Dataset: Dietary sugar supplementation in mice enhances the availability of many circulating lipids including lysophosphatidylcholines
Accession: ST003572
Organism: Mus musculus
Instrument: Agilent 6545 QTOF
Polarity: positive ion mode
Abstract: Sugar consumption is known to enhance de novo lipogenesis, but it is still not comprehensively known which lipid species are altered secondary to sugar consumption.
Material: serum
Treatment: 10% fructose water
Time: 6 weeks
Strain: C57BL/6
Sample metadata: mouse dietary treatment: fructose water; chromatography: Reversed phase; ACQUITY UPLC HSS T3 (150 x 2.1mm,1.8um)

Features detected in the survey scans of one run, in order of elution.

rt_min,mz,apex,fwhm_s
21.09,672.6,8.4e2,3
21.09,817.7,5.5e2,7
21.09,858.7,3.9e2,4
21.10,705.5,1.3e3,13
21.11,650.6,8.1e2,5
21.12,727.5,1.0e3,11
21.12,672.6,7.7e2,3
21.15,766.7,2.3e3,2
21.15,646.6,3.5e2,3
21.18,283.3,7.6e2,13
21.18,730.6,4.8e2,9
21.19,749.6,5.1e2,7
21.19,717.5,3.6e2,6
21.19,791.7,1.1e3,7
21.19,744.5,6.2e2,5
21.19,429.4,5.5e2,6
21.19,820.6,5.2e2,4
21.19,624.6,4.6e2,11
21.20,319.2,6.4e2,9
21.20,687.6,5.0e2,8
21.21,301.2,5.9e2,7
21.21,750.6,3.8e2,6
21.21,690.6,3.5e2,3
21.22,743.5,1.1e3,8
21.22,805.7,6.6e2,5
21.22,706.6,5.8e2,15
21.22,911.7,4.8e2,12
21.22,1432.1,3.6e2,4
21.23,790.7,1.9e3,6
21.23,804.7,8.0e2,6
21.23,765.6,5.8e2,3
21.23,317.2,4.2e2,5
21.24,744.6,1.0e3,3
21.24,749.5,1.0e3,7
21.24,820.6,6.1e2,2
21.25,658.6,2.2e3,6
21.26,636.6,2.2e3,6
21.26,769.7,2.1e3,3
21.26,723.7,1.4e3,5
21.26,737.8,7.3e2,4
21.26,1407.1,4.2e2,10
21.27,283.3,6.6e2,5
21.28,618.6,8.2e2,6
21.29,770.7,1.1e3,4
21.29,705.6,1.9e3,9
21.29,786.5,5.6e2,6
21.29,1406.1,3.9e2,9
21.31,679.6,1.7e3,6
21.31,723.6,1.7e3,12
21.31,1380.1,7.9e2,5
21.32,696.6,2.4e3,5
21.32,1382.1,1.2e3,4
21.32,717.5,7.9e2,7
21.32,738.6,3.5e2,7
21.33,719.5,1.1e3,9
21.33,820.6,9.1e2,5
21.33,752.6,5.4e2,7
21.33,695.5,4.3e2,10
21.33,771.7,3.8e2,3
21.34,275.2,5.0e2,6
21.35,820.6,9.9e2,3
21.35,725.6,9.4e2,9
21.35,663.6,8.4e2,8
21.35,737.6,5.2e2,13
21.35,739.6,4.5e2,6
21.35,732.6,3.8e2,5
21.36,770.7,1.5e3,5
21.36,515.4,3.5e2,6
21.38,725.5,1.7e3,6
21.38,484.4,4.7e2,106
21.39,429.4,3.6e2,6
21.41,383.3,8.5e2,6
21.42,672.5,6.6e2,4
21.42,892.5,4.6e2,82
21.43,647.6,8.4e2,5
21.43,473.4,8.0e2,6
21.44,642.5,1.4e3,5
21.44,545.5,1.2e3,5
21.44,657.5,9.2e2,5
21.44,161.1,6.3e2,7
21.47,672.5,8.5e2,3
21.48,227.0,5.5e2,99
21.49,859.3,1.5e3,5
21.49,367.3,1.0e3,6
21.50,861.3,1.2e3,5
21.50,368.3,4.4e2,3
21.53,638.6,3.5e2,4
21.53,687.5,3.5e2,7
21.53,736.7,6.4e2,11
21.53,716.4,3.7e2,6
21.54,216.9,3.7e2,12
21.55,631.6,9.7e2,7
21.58,672.5,1.7e3,3
21.58,284.3,3.6e2,5
21.60,752.6,4.0e2,3
21.61,283.3,8.7e2,20
21.62,651.6,1.8e3,5
21.62,729.6,7.2e2,12
21.62,632.6,1.7e3,5
21.62,709.6,1.5e3,10
21.62,794.6,4.8e2,14
21.62,748.5,3.9e2,17
21.63,751.8,1.3e3,5
21.63,758.6,4.5e2,12
21.63,688.6,4.4e2,7
21.65,279.2,5.8e2,5
21.65,529.5,5.4e2,6
21.65,693.5,4.9e2,7
21.65,220.9,4.0e2,3
21.66,669.5,1.3e3,6
21.66,705.6,3.9e2,6
21.67,790.7,2.0e3,6
21.67,725.5,1.4e3,7
21.67,288.9,3.9e2,9
21.67,720.6,8.1e2,7
21.67,804.7,8.0e2,6
21.67,647.5,4.5e2,4
21.68,748.7,1.5e3,6
21.69,726.6,6.0e2,7
21.72,786.7,3.5e2,3
21.73,774.7,9.5e2,6
21.76,283.3,7.6e2,9
21.76,769.7,4.1e2,7
21.77,716.4,3.7e2,41
21.77,738.6,4.0e2,3
21.78,717.5,6.9e2,6
21.79,723.6,6.8e2,6
21.79,868.7,4.9e2,4
21.79,752.6,4.0e2,12
21.79,216.9,3.9e2,13
21.79,293.2,3.7e2,5
21.80,311.2,4.7e2,4
21.82,685.5,4.2e2,4
21.82,657.6,3.5e2,3
21.84,279.2,5.3e2,10
21.85,748.7,1.9e3,6
21.85,800.7,7.6e2,9
21.87,730.6,3.8e2,5
21.89,707.5,9.6e2,6
21.89,787.7,5.0e2,7
21.89,652.7,3.6e2,4
21.90,772.7,1.7e3,6
21.90,685.6,7.9e2,6
21.91,648.5,4.4e2,16
21.92,695.6,9.2e2,8
21.92,786.7,7.2e2,7
21.92,709.6,5.6e2,6
21.93,669.5,1.7e3,11
21.93,895.7,4.1e2,9
21.94,671.6,9.1e2,2
21.94,685.6,5.7e2,3
21.96,936.6,3.6e2,11
21.97,776.7,1.6e3,4
21.97,892.5,3.8e2,20
21.99,686.6,4.5e2,9
22.00,747.6,4.0e2,8
22.01,661.6,3.8e2,4
22.02,647.5,8.9e2,18
22.03,283.3,7.2e2,19
22.03,791.7,5.9e2,5
22.04,689.6,4.0e2,4
22.05,713.6,2.1e3,10
22.05,748.7,1.7e3,17
22.05,303.2,1.3e3,7
22.05,727.5,1.2e3,11
22.06,933.3,1.3e3,5
22.06,1400.1,1.2e3,6
22.06,769.5,3.7e2,8
22.07,384.3,1.4e3,6
22.07,790.7,1.1e3,10
22.07,733.6,8.4e2,3
22.07,728.5,7.5e2,10
22.07,770.5,4.1e2,6
22.07,796.5,3.8e2,7
22.07,936.6,3.5e2,6
22.08,780.6,3.5e2,5
22.09,714.6,5.0e2,10
22.10,734.6,2.0e3,2
22.10,706.6,9.9e2,7
22.10,685.6,5.8e2,16
22.11,940.7,1.4e3,5
22.11,750.7,1.0e3,11
22.11,501.4,3.5e2,9
22.11,945.7,1.1e3,6
22.11,958.8,5.4e2,16
22.11,1010.8,3.6e2,5
22.12,893.7,4.3e2,3
22.13,766.7,1.4e3,2
22.13,752.7,8.6e2,4
22.13,749.7,7.0e2,5
22.13,755.6,4.4e2,4
22.13,440.4,3.7e2,5
22.14,733.6,1.8e3,5
22.14,812.7,1.7e3,6
22.14,343.2,5.3e2,5
22.14,996.7,3.9e2,3
22.16,788.7,6.9e2,3
22.16,990.8,6.6e2,5
22.16,995.7,4.9e2,4
22.16,489.4,4.6e2,3
